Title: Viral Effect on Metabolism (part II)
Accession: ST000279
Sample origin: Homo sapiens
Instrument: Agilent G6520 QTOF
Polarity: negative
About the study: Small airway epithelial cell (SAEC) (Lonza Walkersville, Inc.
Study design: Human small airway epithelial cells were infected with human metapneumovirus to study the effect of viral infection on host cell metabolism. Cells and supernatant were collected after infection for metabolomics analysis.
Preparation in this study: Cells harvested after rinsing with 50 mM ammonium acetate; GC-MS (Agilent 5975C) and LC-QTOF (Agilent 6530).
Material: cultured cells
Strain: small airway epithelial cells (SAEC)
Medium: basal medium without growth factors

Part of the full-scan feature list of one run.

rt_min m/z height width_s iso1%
9.56 241.092 1.6e3 11 -
9.57 935.123 4.9e3 77 -
9.57 588.836 3.1e3 60 -
9.57 434.944 2.6e3 42 -
9.57 266.804 2.2e3 48 -
9.57 990.089 1.6e3 74 -
9.59 993.081 4.7e3 74 -
9.59 267.146 2.6e3 65 -
9.59 844.927 2.4e3 69 -
9.59 405.076 1.6e3 17 -
9.61 274.052 3.7e3 76 -
9.61 850.915 2.0e3 62 -
9.61 305.025 2.0e3 10 -
9.61 134.865 1.6e3 35 -
9.62 1049.042 4.6e3 73 -
9.62 428.937 2.0e3 66 -
9.62 262.062 1.8e3 24 -
9.62 405.071 1.7e3 73 -
9.62 1110.997 1.6e3 71 -
9.62 187.991 1.6e3 63 -
9.62 347.084 1.6e3 56 -
9.64 339.038 2.3e3 74 -
9.64 132.868 2.1e3 38 -
9.64 730.008 2.0e3 72 -
9.66 94.925 4.5e3 72 -
9.66 792.956 2.5e3 67 -
9.66 525.228 2.1e3 101 -
9.66 276.049 1.9e3 9 -
9.66 532.879 1.7e3 34 -
9.67 618.086 1.9e3 76 52
9.69 1108.999 2.9e3 71 -
9.71 411.048 4.2e3 63 -
9.71 356.007 3.9e3 73 -
9.71 744.973 1.6e3 77 -
9.71 490.905 1.6e3 73 -
9.71 584.842 1.6e3 63 -
9.72 199.804 3.6e3 70 -
9.72 411.969 2.8e3 68 -
9.72 904.878 2.3e3 68 -
9.72 677.040 2.0e3 73 -
9.72 170.833 1.9e3 39 -
9.72 532.875 1.8e3 66 -
9.74 263.054 3.9e3 74 -
9.74 309.082 3.1e3 72 -
9.74 644.798 2.1e3 59 -
9.76 586.839 3.2e3 57 -
9.76 1166.958 2.5e3 68 -
9.76 419.084 2.5e3 48 -
9.76 579.172 2.2e3 5 -
9.76 734.998 2.0e3 72 -
9.76 746.976 1.8e3 68 -
9.77 89.025 3.7e3 78 -
9.77 164.835 3.2e3 52 -
9.77 368.982 2.5e3 76 -
9.77 469.928 1.6e3 69 -
9.79 732.005 2.7e3 67 -
9.79 370.979 2.2e3 51 -
9.79 474.920 2.1e3 69 -
9.79 518.185 1.9e3 62 -
9.79 486.895 1.8e3 63 -
9.79 316.065 1.7e3 70 -
9.79 325.021 1.7e3 19 -
9.79 405.076 1.6e3 18 -
9.81 674.046 4.3e3 75 -
9.81 934.128 3.2e3 76 -
9.81 416.964 1.6e3 31 -
9.82 631.059 3.2e3 70 -
9.82 1010.029 2.8e3 57 -
9.82 115.023 2.7e3 50 -
9.82 148.981 2.3e3 73 -
9.82 1192.212 1.9e3 78 -
9.82 492.902 1.7e3 23 -
9.84 413.965 2.5e3 47 -
9.84 661.366 2.0e3 86 -
9.86 321.209 2.3e3 19 -
9.86 426.938 1.8e3 18 -
9.86 201.036 1.8e3 60 -
9.87 217.083 2.2e3 27 -
9.89 407.064 2.9e3 78 -
9.89 323.101 1.8e3 48 -
9.91 877.165 4.6e3 78 -
9.91 489.272 1.6e3 19 -
9.94 313.021 2.4e3 77 -
9.94 134.895 2.0e3 30 -
9.96 487.278 2.2e3 53 -
9.96 891.141 2.0e3 75 -
9.96 472.245 1.6e3 81 -
9.97 689.018 2.5e3 67 -
9.97 687.021 2.2e3 68 -
9.97 502.243 1.6e3 26 -
9.99 1191.209 4.2e3 78 -
9.99 629.061 3.5e3 75 -
9.99 1136.250 2.9e3 80 -
9.99 889.142 2.2e3 79 -
10.01 218.103 3.8e3 70 -
10.02 470.253 3.0e3 63 -
10.04 1137.246 2.6e3 80 -
10.04 949.100 1.7e3 77 -
10.04 881.025 1.6e3 537 -
10.05 559.125 3.5e3 81 -
10.05 635.352 1.9e3 42 54
10.05 318.041 1.9e3 9 -
10.05 663.365 1.7e3 28 -
10.07 1193.207 5.0e3 78 -
10.09 571.102 4.3e3 64 25
10.09 831.184 3.4e3 69 -
10.10 388.119 4.8e3 73 -
10.10 524.298 3.2e3 17 51
10.14 833.181 2.0e3 68 -
10.14 1091.265 2.0e3 40 -
10.15 637.068 2.5e3 10 -
10.15 573.100 2.4e3 70 -
10.17 635.070 3.4e3 21 -
10.17 371.087 2.7e3 19 -
10.17 761.250 2.0e3 46 -
10.17 446.075 2.0e3 84 -
10.19 401.023 2.3e3 19 -
10.19 637.125 2.2e3 10 -
10.19 230.985 2.0e3 10 -
10.19 458.976 1.8e3 15 -
10.20 837.192 4.9e3 20 30
10.20 1079.289 1.8e3 51 -
10.20 895.151 1.7e3 15 -
10.20 897.154 1.7e3 10 -
10.22 996.353 4.8e3 24 -
10.22 203.057 4.0e3 18 -
10.22 359.029 1.8e3 12 -
10.22 719.056 1.7e3 9 -
10.24 661.097 4.0e3 7 -
10.24 463.137 2.1e3 25 -
10.25 663.091 1.9e3 19 -
10.27 921.181 2.3e3 23 -
10.27 267.091 2.1e3 10 -
10.27 923.172 1.6e3 24 -
10.27 1099.284 1.6e3 16 -
10.27 683.072 1.6e3 16 -
10.30 479.182 2.1e3 33 -
10.30 263.062 2.1e3 13 -
10.30 522.282 1.9e3 15 -
10.32 501.170 3.8e3 53 -
10.32 342.080 3.7e3 30 -
10.32 997.350 3.4e3 27 -
10.32 839.235 3.1e3 15 39
10.32 241.091 2.9e3 37 -
10.32 515.144 2.8e3 39 -
10.32 1097.273 2.4e3 18 -
10.32 432.086 1.7e3 10 -
10.37 335.068 5.1e3 31 -
10.37 661.174 5.0e3 12 -
10.37 864.220 3.3e3 18 -
10.37 908.273 2.8e3 19 -
10.37 683.154 2.6e3 23 -
10.37 322.078 2.3e3 104 -
10.37 565.102 1.9e3 37 -
10.39 535.127 3.5e3 24 32
10.39 1145.278 2.7e3 18 -
10.39 1124.302 2.0e3 16 69
10.39 345.009 1.6e3 14 -
10.40 487.180 4.2e3 23 -
10.40 687.239 3.6e3 21 -
10.40 1055.288 1.7e3 15 -
10.40 947.319 1.6e3 16 -
10.42 451.162 4.8e3 32 -
10.42 685.138 3.9e3 21 34
10.42 281.100 3.2e3 24 -
10.42 771.222 2.4e3 21 -
10.42 865.215 2.2e3 20 -
10.42 925.338 1.8e3 17 -
10.42 595.143 1.6e3 20 -
10.44 1123.297 4.6e3 18 -
10.44 514.147 2.5e3 47 -
10.44 865.474 2.3e3 26 -
10.44 666.267 2.1e3 15 -
10.44 861.234 2.1e3 19 -
10.44 412.063 1.7e3 27 -
10.45 157.124 4.1e3 440 -
10.45 509.155 2.6e3 30 -
10.45 417.069 2.5e3 25 -
10.45 795.206 2.4e3 19 -
10.45 343.074 2.2e3 18 -
10.45 879.190 1.9e3 20 47
10.45 258.055 1.8e3 30 -
10.45 251.068 1.6e3 12 -
10.47 885.198 4.5e3 18 37
10.47 505.083 3.1e3 26 -
10.47 569.182 1.7e3 22 -
10.49 837.475 3.6e3 26 58
10.49 425.062 3.0e3 30 39
10.49 907.180 2.7e3 18 -
10.49 691.385 2.4e3 24 -
10.49 793.203 1.8e3 19 -
10.49 649.196 1.7e3 25 -
10.49 522.156 1.6e3 6 -
10.49 747.411 1.6e3 32 -
10.50 518.185 3.0e3 25 -
10.50 717.399 2.9e3 31 -
10.50 670.178 2.7e3 22 42
10.50 543.142 1.8e3 19 -
10.52 863.492 4.4e3 29 56
10.52 435.123 4.3e3 28 34
